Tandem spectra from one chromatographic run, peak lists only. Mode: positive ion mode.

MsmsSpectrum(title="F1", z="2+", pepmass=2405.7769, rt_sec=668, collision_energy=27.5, data=[(808.586, 999), (625.519, 709), (749.511, 548), (809.583, 430), (832.585, 381), (750.519, 249), (773.514, 241), (649.521, 232), (626.522, 230), (833.592, 148), (650.523, 134), (603.539, 96), (901.900, 88), (2497.772, 85)])

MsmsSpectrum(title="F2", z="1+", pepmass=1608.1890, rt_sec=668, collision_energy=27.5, data=[(184.074, 999), (146.982, 540), (625.522, 493), (749.519, 344), (808.586, 332), (603.537, 263), (626.519, 257), (649.517, 157), (809.592, 135), (397.975, 130), (389.934, 124), (539.631, 122), (524.230, 120), (256.934, 95)])

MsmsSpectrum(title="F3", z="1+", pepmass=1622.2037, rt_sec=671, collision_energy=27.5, data=[(184.074, 999), (603.542, 52)])

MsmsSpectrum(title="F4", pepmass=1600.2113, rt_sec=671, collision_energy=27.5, data=[(184.074, 999), (502.331, 127), (185.078, 106), (198.090, 71), (506.363, 61), (503.334, 40)])

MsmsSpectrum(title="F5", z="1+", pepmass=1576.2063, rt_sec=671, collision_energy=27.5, data=[(184.074, 999), (185.077, 195), (186.078, 100)])

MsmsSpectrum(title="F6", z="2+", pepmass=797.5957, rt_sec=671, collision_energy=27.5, data=[(184.074, 999), (185.078, 124), (502.337, 40)])

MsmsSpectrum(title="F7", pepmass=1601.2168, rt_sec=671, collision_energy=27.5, data=[(184.074, 999), (502.332, 132), (185.077, 124), (198.090, 90), (503.335, 87), (506.364, 63), (186.078, 55), (125.000, 41)])

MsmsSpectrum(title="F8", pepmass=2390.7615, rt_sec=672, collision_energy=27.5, data=[(625.519, 999), (184.074, 964), (808.586, 700), (809.592, 571), (626.528, 519), (749.514, 490), (603.536, 328), (750.517, 299), (502.335, 237), (198.090, 215), (1241.880, 209), (484.671, 152), (534.945, 149), (769.739, 142)])

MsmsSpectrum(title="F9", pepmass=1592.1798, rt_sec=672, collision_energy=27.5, data=[(184.074, 999), (502.332, 434), (506.362, 336), (824.557, 202), (663.456, 186), (603.534, 185), (674.093, 180), (474.204, 171), (663.945, 155), (198.088, 149), (296.630, 142), (291.387, 138), (211.094, 119), (183.415, 105)])

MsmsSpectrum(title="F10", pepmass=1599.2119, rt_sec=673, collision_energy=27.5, data=[(184.074, 999), (185.077, 88)])

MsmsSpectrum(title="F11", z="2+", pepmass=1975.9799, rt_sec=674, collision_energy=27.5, data=[(808.585, 999), (625.519, 633), (749.512, 566), (786.603, 426), (809.588, 315), (750.516, 163), (626.522, 152), (787.607, 124), (603.536, 116), (1594.189, 92), (1572.207, 71), (800.619, 67), (1595.186, 67), (1573.198, 50)])

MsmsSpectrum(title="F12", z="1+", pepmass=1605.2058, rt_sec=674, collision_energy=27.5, data=[(184.074, 999), (185.077, 49)])

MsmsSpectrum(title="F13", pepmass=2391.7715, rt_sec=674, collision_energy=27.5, data=[(625.520, 999), (184.074, 691), (808.582, 615), (749.509, 517), (626.523, 298), (750.515, 173), (649.521, 170), (603.535, 160), (809.594, 156), (502.331, 147), (627.527, 135), (198.090, 131), (1743.394, 129), (1809.824, 114)])

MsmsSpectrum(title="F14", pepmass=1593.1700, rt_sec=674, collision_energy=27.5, data=[(625.519, 999), (184.074, 718), (749.510, 592), (146.982, 512), (808.590, 510), (603.540, 406), (502.336, 253), (198.090, 204), (507.432, 201), (506.358, 186), (1284.048, 171), (593.930, 127), (269.089, 102), (112.412, 58)])

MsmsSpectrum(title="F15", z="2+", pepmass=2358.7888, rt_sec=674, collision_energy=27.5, data=[(786.603, 999), (1572.201, 274), (787.607, 240), (1573.201, 184), (800.620, 46)])

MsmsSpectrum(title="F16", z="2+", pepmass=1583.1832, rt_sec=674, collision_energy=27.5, data=[(808.585, 999), (625.519, 862), (749.512, 691), (786.603, 452), (809.588, 253), (603.536, 211), (626.521, 165), (750.517, 139), (502.329, 129), (787.606, 104), (800.621, 63), (1594.178, 55), (1572.184, 49), (1190.893, 49)])

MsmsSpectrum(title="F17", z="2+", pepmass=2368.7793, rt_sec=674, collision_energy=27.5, data=[(808.586, 999), (749.512, 527), (625.519, 500), (786.603, 424), (809.587, 310), (750.514, 160), (626.523, 143), (1594.193, 128), (1595.159, 115), (787.606, 113), (603.540, 77), (1572.199, 68), (810.595, 56), (1573.197, 55)])

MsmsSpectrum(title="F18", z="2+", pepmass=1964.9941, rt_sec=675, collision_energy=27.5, data=[(786.603, 999), (787.606, 329), (1572.202, 207), (1573.204, 162), (800.619, 50), (788.609, 44)])

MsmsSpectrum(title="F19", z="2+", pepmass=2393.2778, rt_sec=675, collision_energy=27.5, data=[(808.585, 999), (625.518, 547), (749.512, 513), (809.587, 370), (750.515, 170), (832.584, 165), (626.521, 158), (649.519, 150), (603.536, 132), (773.510, 99), (1594.182, 77), (833.589, 68), (604.543, 52), (810.591, 51)])

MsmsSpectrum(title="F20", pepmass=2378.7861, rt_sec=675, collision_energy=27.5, data=[(184.074, 999), (625.521, 400), (808.587, 321), (749.513, 316), (198.089, 271), (502.332, 233), (1198.881, 214), (506.365, 193), (603.536, 165), (1199.379, 143), (626.528, 141), (824.555, 113), (750.510, 94), (809.584, 94)])

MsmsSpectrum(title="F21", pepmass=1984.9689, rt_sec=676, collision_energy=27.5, data=[(184.074, 999), (502.331, 743), (198.089, 298), (603.539, 289), (506.364, 288), (805.581, 220), (1198.385, 199), (824.550, 187), (809.597, 171), (1108.823, 164), (523.831, 163), (1032.543, 155), (625.521, 151), (749.513, 145)])

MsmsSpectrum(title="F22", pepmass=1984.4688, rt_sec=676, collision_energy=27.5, data=[(184.074, 999), (502.335, 488), (198.090, 324), (506.367, 299), (1198.376, 247), (824.548, 227), (603.539, 187), (146.982, 139), (380.826, 128), (264.741, 111), (189.483, 103), (136.925, 80)])

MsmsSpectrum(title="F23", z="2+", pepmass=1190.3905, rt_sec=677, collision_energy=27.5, data=[(184.074, 999), (625.518, 283), (749.509, 221), (808.582, 210), (786.604, 82), (809.583, 77), (626.523, 75), (750.518, 68), (603.536, 53), (185.077, 40)])

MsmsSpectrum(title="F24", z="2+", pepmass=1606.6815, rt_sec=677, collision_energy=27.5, data=[(808.587, 999), (625.520, 899), (749.511, 770), (832.585, 338), (649.516, 324), (809.592, 232), (773.518, 224), (750.524, 220), (626.526, 198), (603.538, 190), (650.535, 108), (820.622, 105), (2251.305, 91), (1563.285, 81)])

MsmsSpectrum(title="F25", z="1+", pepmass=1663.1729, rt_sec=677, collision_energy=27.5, data=[(625.518, 999), (808.587, 666), (749.510, 624), (626.523, 605), (146.982, 560), (809.593, 447), (750.518, 292), (603.538, 269), (604.546, 142), (1521.400, 110), (542.187, 95), (184.073, 87), (165.054, 76), (192.450, 75)])

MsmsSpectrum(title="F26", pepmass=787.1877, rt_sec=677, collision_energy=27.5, data=[(184.074, 999)])

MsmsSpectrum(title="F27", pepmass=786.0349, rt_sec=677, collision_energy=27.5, data=[(184.074, 999)])

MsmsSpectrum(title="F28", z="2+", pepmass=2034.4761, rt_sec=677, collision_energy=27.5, data=[(808.586, 999), (625.523, 647), (749.513, 589), (809.592, 539), (750.520, 313), (626.522, 272), (832.586, 220), (649.521, 194), (833.589, 163), (603.536, 157), (773.513, 131), (2965.579, 129), (1512.167, 127), (537.599, 102)])

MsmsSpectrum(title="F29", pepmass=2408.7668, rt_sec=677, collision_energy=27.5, data=[(625.522, 999), (184.074, 866), (808.589, 607), (749.515, 489), (809.585, 468), (626.528, 344), (750.514, 305), (2165.956, 222), (198.089, 185), (1858.391, 172), (603.539, 160), (408.406, 122), (256.077, 107), (295.834, 105)])

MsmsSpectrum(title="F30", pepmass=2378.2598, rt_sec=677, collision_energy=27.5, data=[(184.074, 999), (625.515, 618), (808.588, 448), (749.514, 309), (809.594, 255), (603.535, 185), (1444.235, 136), (1761.012, 134), (1459.258, 134), (198.089, 131), (604.548, 130), (1540.471, 129), (506.363, 129), (555.436, 115)])

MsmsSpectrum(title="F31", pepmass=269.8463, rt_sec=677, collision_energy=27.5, data=[(91.952, 999), (212.339, 843), (117.652, 805), (84.474, 762), (77.851, 760), (90.710, 725), (73.464, 716), (59.332, 696), (52.148, 649), (60.092, 637), (50.195, 616), (53.643, 610)])

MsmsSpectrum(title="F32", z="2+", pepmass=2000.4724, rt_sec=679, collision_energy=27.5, data=[(808.585, 999), (625.519, 719), (749.512, 643), (809.588, 415), (626.523, 263), (750.516, 228), (832.584, 174), (649.511, 158), (603.537, 145), (773.512, 116), (650.521, 81), (833.592, 74), (834.603, 72), (774.508, 49)])

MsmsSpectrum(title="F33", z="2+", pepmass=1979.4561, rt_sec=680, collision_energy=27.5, data=[(808.586, 999), (625.518, 648), (749.510, 537), (809.589, 431), (626.523, 292), (786.604, 270), (750.513, 240), (787.609, 154), (810.594, 141), (603.536, 117), (604.545, 69), (627.530, 54), (1598.142, 50), (1599.114, 47)])

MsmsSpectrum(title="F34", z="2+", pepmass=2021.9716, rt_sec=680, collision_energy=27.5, data=[(808.585, 999), (625.519, 584), (749.512, 555), (809.589, 277), (750.516, 172), (626.522, 167), (603.538, 114), (1594.175, 95), (1595.208, 72), (810.594, 51)])

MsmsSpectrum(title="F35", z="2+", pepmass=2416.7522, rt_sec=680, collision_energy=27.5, data=[(808.583, 999), (625.519, 677), (749.511, 536), (809.586, 425), (626.523, 276), (750.516, 258), (603.540, 101), (627.529, 100), (810.594, 97), (1594.173, 86), (1596.174, 81), (3512.184, 68), (604.544, 66), (1599.128, 61)])

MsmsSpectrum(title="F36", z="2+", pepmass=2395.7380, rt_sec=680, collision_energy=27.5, data=[(808.584, 999), (625.519, 670), (749.510, 603), (809.588, 583), (626.519, 339), (750.517, 277), (810.591, 233), (649.520, 167), (832.593, 125), (603.539, 122), (773.515, 117), (627.529, 99), (751.527, 98), (604.537, 79)])

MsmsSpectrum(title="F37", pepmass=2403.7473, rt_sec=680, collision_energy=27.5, data=[(808.585, 999), (625.518, 869), (749.515, 449), (184.074, 334), (626.523, 258), (750.506, 240), (809.582, 206), (604.549, 177), (2153.236, 163), (603.542, 161), (1202.279, 150), (1810.391, 143), (499.393, 131), (312.652, 118)])

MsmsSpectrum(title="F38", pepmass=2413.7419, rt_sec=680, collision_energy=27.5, data=[(808.586, 999), (625.522, 962), (749.508, 736), (626.525, 524), (809.590, 412), (603.538, 363), (750.517, 292), (184.073, 287), (1287.708, 186), (2360.775, 177), (2203.604, 169), (1553.122, 168), (198.090, 167), (765.706, 155)])

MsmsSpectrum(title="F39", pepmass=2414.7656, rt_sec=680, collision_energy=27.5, data=[(625.519, 999), (808.583, 851), (749.506, 630), (626.523, 410), (603.536, 304), (809.584, 248), (184.073, 159), (643.640, 157), (1352.817, 156), (1188.951, 154), (1230.815, 150), (750.523, 131), (445.579, 127), (273.042, 107)])

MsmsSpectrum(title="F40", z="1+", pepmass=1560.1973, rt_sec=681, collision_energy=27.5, data=[(184.074, 999), (507.446, 85), (756.856, 81), (761.803, 75), (323.545, 68), (261.777, 68), (201.304, 65), (300.648, 64), (146.981, 62), (279.374, 61), (134.291, 47), (117.264, 46), (127.918, 43)])

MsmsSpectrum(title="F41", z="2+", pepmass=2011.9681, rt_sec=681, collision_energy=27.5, data=[(808.586, 999), (625.517, 634), (749.518, 471), (750.518, 356), (809.595, 348), (626.529, 204), (2847.159, 168), (3151.983, 128), (1912.059, 119), (1592.509, 117), (773.521, 116), (673.539, 103), (450.273, 88), (547.508, 81)])

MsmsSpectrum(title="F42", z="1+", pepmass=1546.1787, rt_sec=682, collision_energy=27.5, data=[(184.074, 999)])

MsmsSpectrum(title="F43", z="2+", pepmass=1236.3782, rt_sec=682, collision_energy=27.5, data=[(625.519, 999), (808.585, 997), (749.511, 789), (809.589, 728), (626.523, 699), (750.513, 504), (603.537, 231), (604.541, 159), (810.594, 129), (627.527, 108), (751.521, 92), (2467.833, 59), (1831.999, 55), (888.226, 51)])

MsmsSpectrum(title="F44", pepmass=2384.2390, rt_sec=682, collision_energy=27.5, data=[(625.518, 999), (808.583, 632), (749.511, 515), (626.521, 433), (809.590, 389), (184.074, 291), (750.515, 252), (603.539, 204), (627.529, 129), (751.521, 110), (604.541, 83), (198.089, 74), (810.593, 71), (812.533, 68)])

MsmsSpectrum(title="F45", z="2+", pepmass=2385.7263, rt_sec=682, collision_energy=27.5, data=[(808.586, 999), (625.519, 721), (809.588, 673), (749.510, 523), (626.522, 478), (750.515, 350), (810.592, 290), (603.536, 143), (1599.124, 122), (627.527, 107), (812.522, 101), (751.515, 89), (604.543, 79), (1596.589, 74)])

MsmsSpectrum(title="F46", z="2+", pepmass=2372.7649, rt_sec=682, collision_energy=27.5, data=[(625.518, 999), (808.581, 974), (809.587, 739), (749.506, 632), (750.518, 351), (626.526, 255), (810.580, 203), (1629.758, 160), (581.202, 143), (576.133, 128), (421.726, 124)])

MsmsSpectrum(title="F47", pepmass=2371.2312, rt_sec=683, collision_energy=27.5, data=[(184.074, 999), (625.518, 776), (808.587, 538), (749.520, 475), (626.519, 293), (1950.540, 275), (809.583, 247), (750.518, 224), (398.474, 148), (294.809, 131), (275.989, 130), (227.700, 127), (197.127, 116)])

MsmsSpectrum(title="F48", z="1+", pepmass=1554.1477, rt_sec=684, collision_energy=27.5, data=[(184.074, 999), (786.606, 55)])

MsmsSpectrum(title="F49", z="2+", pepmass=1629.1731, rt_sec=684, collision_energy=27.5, data=[(808.585, 999), (625.519, 861), (749.513, 590), (809.586, 453), (626.522, 319), (750.518, 251), (603.539, 185), (810.594, 78), (604.538, 70), (751.519, 57), (2525.723, 54), (2570.285, 54), (1710.335, 52), (2222.345, 51)])

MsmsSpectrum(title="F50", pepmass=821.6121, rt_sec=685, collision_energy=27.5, data=[(184.074, 999), (185.078, 178), (91.950, 125), (186.080, 107), (86.097, 72), (518.606, 46), (519.791, 44), (279.833, 44), (609.067, 43), (545.093, 42), (267.046, 41)])

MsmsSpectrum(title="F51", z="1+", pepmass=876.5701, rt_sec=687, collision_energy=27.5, data=[(146.982, 999), (625.518, 837), (749.512, 372), (86.097, 348), (808.584, 271), (603.536, 250), (91.949, 56), (465.239, 43)])

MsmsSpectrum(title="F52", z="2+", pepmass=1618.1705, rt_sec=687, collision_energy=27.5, data=[(808.584, 999), (625.519, 936), (749.512, 745), (649.518, 540), (832.586, 368), (773.510, 325), (603.536, 241), (809.590, 167), (626.521, 121), (750.517, 115), (1159.670, 65), (854.543, 57), (736.807, 44), (402.345, 42)])

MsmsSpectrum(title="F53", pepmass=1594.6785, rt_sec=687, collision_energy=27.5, data=[(625.518, 999), (749.512, 518), (146.982, 508), (808.585, 482), (603.537, 259), (626.522, 98), (198.090, 66), (809.589, 62), (750.515, 62), (465.238, 43)])

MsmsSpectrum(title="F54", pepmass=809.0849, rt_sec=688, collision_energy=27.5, data=[(146.982, 999), (625.518, 437), (86.097, 321), (603.536, 162), (626.523, 86), (749.508, 84), (184.074, 54)])

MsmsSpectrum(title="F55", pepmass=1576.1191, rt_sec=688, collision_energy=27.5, data=[(184.074, 999), (625.518, 424), (146.982, 347), (749.516, 270), (808.583, 268), (185.077, 183), (603.540, 125), (1552.257, 88), (1131.015, 85), (186.079, 74), (646.340, 62), (922.136, 62), (604.236, 59), (528.683, 58)])

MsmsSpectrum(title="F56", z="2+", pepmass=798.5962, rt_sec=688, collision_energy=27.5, data=[(184.074, 999), (185.078, 170), (186.078, 61)])

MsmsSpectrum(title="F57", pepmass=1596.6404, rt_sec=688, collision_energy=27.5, data=[(184.074, 999), (626.522, 331), (146.982, 327), (625.519, 280), (750.515, 192), (809.587, 139), (749.511, 129), (627.526, 116), (810.593, 98), (808.583, 98), (604.536, 85), (751.519, 78), (603.539, 74), (198.089, 41)])

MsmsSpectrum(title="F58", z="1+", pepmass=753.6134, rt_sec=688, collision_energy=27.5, data=[(184.074, 999), (91.952, 69)])

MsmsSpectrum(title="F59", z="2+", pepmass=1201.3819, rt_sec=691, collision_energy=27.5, data=[(625.518, 999), (808.586, 820), (749.512, 698), (626.522, 262), (809.586, 251), (603.537, 234), (750.515, 177), (604.543, 69)])

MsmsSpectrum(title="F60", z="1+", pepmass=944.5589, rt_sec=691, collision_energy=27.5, data=[(625.519, 999), (146.982, 896), (808.588, 473), (749.511, 409), (86.097, 314), (603.536, 260), (91.948, 178), (91.955, 158), (514.538, 67), (112.914, 64), (397.277, 57)])

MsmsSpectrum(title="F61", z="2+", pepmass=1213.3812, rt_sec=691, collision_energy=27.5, data=[(625.523, 999), (749.514, 666), (808.589, 666), (649.521, 661), (626.524, 436), (832.588, 408), (773.507, 288), (603.536, 281), (750.519, 269), (1286.313, 191), (1910.846, 177), (630.771, 176), (650.521, 168), (972.059, 161)])

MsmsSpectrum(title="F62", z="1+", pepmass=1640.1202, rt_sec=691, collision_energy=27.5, data=[(625.516, 999), (146.982, 727), (749.512, 476), (808.585, 458), (603.541, 270), (1554.157, 234), (840.010, 209), (1422.984, 207), (383.927, 189), (565.868, 163), (288.061, 158), (328.312, 153), (186.546, 122), (138.554, 110)])

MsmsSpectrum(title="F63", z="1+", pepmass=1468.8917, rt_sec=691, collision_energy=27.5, data=[(204.087, 999), (250.253, 894), (264.269, 667), (808.581, 546), (654.778, 400), (268.921, 395), (954.607, 391), (146.983, 379)])

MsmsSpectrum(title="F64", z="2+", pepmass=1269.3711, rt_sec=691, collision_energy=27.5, data=[(808.587, 999), (625.520, 812), (749.515, 565), (809.589, 340), (626.523, 300), (603.542, 245), (2131.060, 190), (583.880, 162), (534.578, 154), (458.289, 137), (348.582, 133)])

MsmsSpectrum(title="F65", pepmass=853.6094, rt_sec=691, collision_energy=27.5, data=[(91.954, 999), (91.948, 824), (495.360, 523), (121.887, 471), (211.050, 457)])

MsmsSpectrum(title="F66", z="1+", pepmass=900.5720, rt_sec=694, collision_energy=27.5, data=[(649.517, 999), (146.982, 573), (86.097, 366), (773.513, 288), (832.588, 253), (91.950, 236), (627.537, 112), (489.243, 67), (767.253, 67), (656.257, 64), (858.931, 61), (740.656, 59), (448.979, 56), (865.542, 54)])

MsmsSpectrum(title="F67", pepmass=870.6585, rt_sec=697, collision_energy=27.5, data=[(184.074, 999), (687.534, 286), (146.982, 219), (86.097, 129), (91.950, 54)])

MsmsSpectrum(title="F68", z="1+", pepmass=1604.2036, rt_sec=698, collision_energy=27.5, data=[(146.982, 999), (625.521, 943), (759.534, 784), (635.540, 526), (1165.893, 379), (749.514, 375), (1213.665, 375), (184.073, 324), (559.170, 320), (383.033, 302), (520.448, 277), (263.972, 257), (231.185, 227), (206.622, 209)])

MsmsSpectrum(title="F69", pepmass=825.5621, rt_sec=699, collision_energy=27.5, data=[(184.074, 999), (185.078, 136), (86.097, 47)])

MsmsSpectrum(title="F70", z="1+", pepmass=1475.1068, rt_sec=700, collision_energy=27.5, data=[(146.982, 999), (625.520, 982), (749.514, 605), (808.579, 398), (204.086, 202), (651.528, 181), (603.535, 180), (965.388, 147), (152.105, 112)])

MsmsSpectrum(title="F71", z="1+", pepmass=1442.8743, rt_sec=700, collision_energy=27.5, data=[(204.087, 999), (186.076, 603), (250.254, 440), (126.055, 309), (146.983, 264), (264.270, 238), (1357.378, 215), (144.066, 189), (290.088, 186), (662.266, 152), (114.935, 136)])

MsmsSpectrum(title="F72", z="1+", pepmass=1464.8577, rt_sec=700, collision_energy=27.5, data=[(1157.767, 999), (146.982, 181), (506.393, 92), (1025.069, 92), (534.002, 88), (151.840, 81)])

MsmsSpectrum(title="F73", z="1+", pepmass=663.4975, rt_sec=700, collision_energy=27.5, data=[(495.269, 999), (551.330, 571), (663.497, 358), (91.953, 312), (439.203, 284), (91.948, 197), (241.197, 132), (399.307, 125), (191.022, 121), (349.277, 114), (63.932, 105), (90.051, 94), (67.022, 88)])

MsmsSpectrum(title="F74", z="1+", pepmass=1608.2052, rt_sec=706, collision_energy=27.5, data=[(184.074, 999), (651.537, 402), (146.982, 375), (775.527, 178), (613.518, 176), (737.519, 164), (591.536, 134), (834.602, 126), (629.552, 100), (1372.469, 83), (1509.687, 81), (649.525, 80), (609.622, 76), (726.967, 75)])

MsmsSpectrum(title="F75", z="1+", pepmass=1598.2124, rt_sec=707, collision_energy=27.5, data=[(184.074, 999), (185.077, 58)])

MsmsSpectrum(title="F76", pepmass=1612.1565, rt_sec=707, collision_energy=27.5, data=[(184.074, 999), (651.531, 293), (652.535, 271), (146.982, 250), (776.535, 156), (653.546, 135), (834.599, 114), (630.557, 107), (775.536, 96), (777.534, 85), (836.610, 77), (835.607, 77)])

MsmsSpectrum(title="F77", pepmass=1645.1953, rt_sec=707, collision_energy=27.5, data=[(146.982, 999), (651.528, 806), (675.541, 422), (652.539, 381), (649.522, 367), (775.532, 365), (834.601, 316), (650.525, 291), (800.530, 266), (184.074, 256), (629.555, 220), (676.537, 219), (835.598, 214), (625.525, 208)])

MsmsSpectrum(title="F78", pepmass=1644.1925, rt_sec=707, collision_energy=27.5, data=[(651.537, 999), (146.982, 796), (649.524, 558), (675.539, 544), (775.534, 348), (184.074, 292), (799.532, 292), (834.604, 273), (773.515, 255), (629.557, 216), (749.516, 211), (625.519, 208), (1170.682, 206), (808.574, 203)])

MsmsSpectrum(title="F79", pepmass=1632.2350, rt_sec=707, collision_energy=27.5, data=[(184.074, 999), (651.535, 705), (146.982, 357), (775.525, 261), (834.602, 229), (629.553, 182), (820.527, 119), (675.535, 78), (652.539, 62), (778.046, 50), (937.007, 43), (374.031, 41)])

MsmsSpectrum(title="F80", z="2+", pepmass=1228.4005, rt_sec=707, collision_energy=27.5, data=[(651.534, 999), (834.603, 800), (775.527, 554), (652.538, 540), (835.607, 500), (776.536, 450), (625.521, 444), (809.593, 302), (629.553, 291), (808.593, 286), (749.514, 245), (626.523, 244), (750.518, 177), (630.557, 166)])

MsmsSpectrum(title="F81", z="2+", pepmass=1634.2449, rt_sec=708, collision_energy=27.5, data=[(651.533, 999), (834.604, 996), (835.601, 708), (652.538, 634), (775.528, 576), (675.535, 376), (776.534, 362), (799.531, 346), (653.544, 246), (629.551, 230), (808.579, 193), (2817.027, 164), (836.606, 144), (1546.039, 135)])

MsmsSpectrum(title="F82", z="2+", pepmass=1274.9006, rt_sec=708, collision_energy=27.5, data=[(651.535, 999), (834.601, 866), (775.528, 510), (835.607, 354), (652.540, 292), (776.533, 202), (629.556, 155), (511.989, 91), (1421.365, 90), (614.516, 79), (414.346, 76), (404.623, 75), (243.629, 64), (363.353, 63)])

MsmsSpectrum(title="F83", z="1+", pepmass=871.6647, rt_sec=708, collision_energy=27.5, data=[(184.074, 999), (91.952, 438), (688.538, 159), (689.873, 127), (365.665, 109), (86.097, 99), (77.077, 92)])

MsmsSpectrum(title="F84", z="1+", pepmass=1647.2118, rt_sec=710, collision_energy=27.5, data=[(651.534, 999), (652.538, 649), (146.982, 579), (775.527, 439), (834.599, 319), (776.530, 274), (835.607, 230), (629.553, 216), (184.074, 110), (630.560, 103), (198.089, 91), (491.256, 43)])

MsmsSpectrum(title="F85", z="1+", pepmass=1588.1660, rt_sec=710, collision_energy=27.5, data=[(184.074, 999)])

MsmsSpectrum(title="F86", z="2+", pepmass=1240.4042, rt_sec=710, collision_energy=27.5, data=[(651.535, 999), (834.601, 724), (775.528, 676), (652.538, 293), (835.607, 192), (776.526, 181), (629.553, 176), (836.607, 59), (630.562, 58), (651.637, 53), (1806.740, 51), (491.259, 49), (1159.383, 47), (1365.179, 44)])

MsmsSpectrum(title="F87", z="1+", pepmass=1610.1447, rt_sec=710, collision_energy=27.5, data=[(651.534, 999), (184.074, 708), (146.982, 493), (834.599, 449), (775.531, 388), (629.552, 221), (776.538, 121), (652.543, 96), (1066.995, 77), (613.514, 73), (686.513, 73), (337.094, 64), (238.752, 59), (351.860, 54)])

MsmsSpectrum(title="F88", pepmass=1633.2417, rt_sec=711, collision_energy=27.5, data=[(184.074, 999), (651.533, 574), (146.982, 475), (652.538, 382), (775.528, 339), (776.535, 201), (835.606, 175), (834.605, 172), (629.547, 147), (1460.006, 81), (1365.514, 78), (845.866, 76), (680.131, 74), (978.198, 73)])

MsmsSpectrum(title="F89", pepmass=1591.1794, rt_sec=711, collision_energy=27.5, data=[(184.074, 999), (185.077, 91), (474.599, 59), (595.772, 58), (507.601, 54), (480.959, 48), (147.717, 41)])

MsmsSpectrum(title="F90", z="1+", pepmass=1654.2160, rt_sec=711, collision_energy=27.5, data=[(651.531, 999), (146.982, 927), (775.534, 505), (783.539, 413), (652.538, 292), (619.232, 271), (513.393, 255), (948.871, 246), (184.075, 224), (432.220, 216), (285.904, 192), (286.069, 188), (155.737, 143), (125.496, 137)])

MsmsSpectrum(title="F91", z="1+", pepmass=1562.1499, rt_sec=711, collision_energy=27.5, data=[(184.074, 999), (1134.823, 88), (1476.734, 86), (917.974, 81), (146.982, 69), (604.786, 64), (557.360, 60), (182.148, 46), (149.512, 46), (180.215, 42)])

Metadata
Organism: Mus musculus
Mass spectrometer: Thermo Q Exactive Orbitrap
Medium: control diet
Material: blood plasma
Treatment: dimethyl fumarate
Sample: diet: ctrl; sample source: Plasma; chromatography: Reversed phase; Thermo Acclaim C30 (150 x 2.1mm,3um)
Data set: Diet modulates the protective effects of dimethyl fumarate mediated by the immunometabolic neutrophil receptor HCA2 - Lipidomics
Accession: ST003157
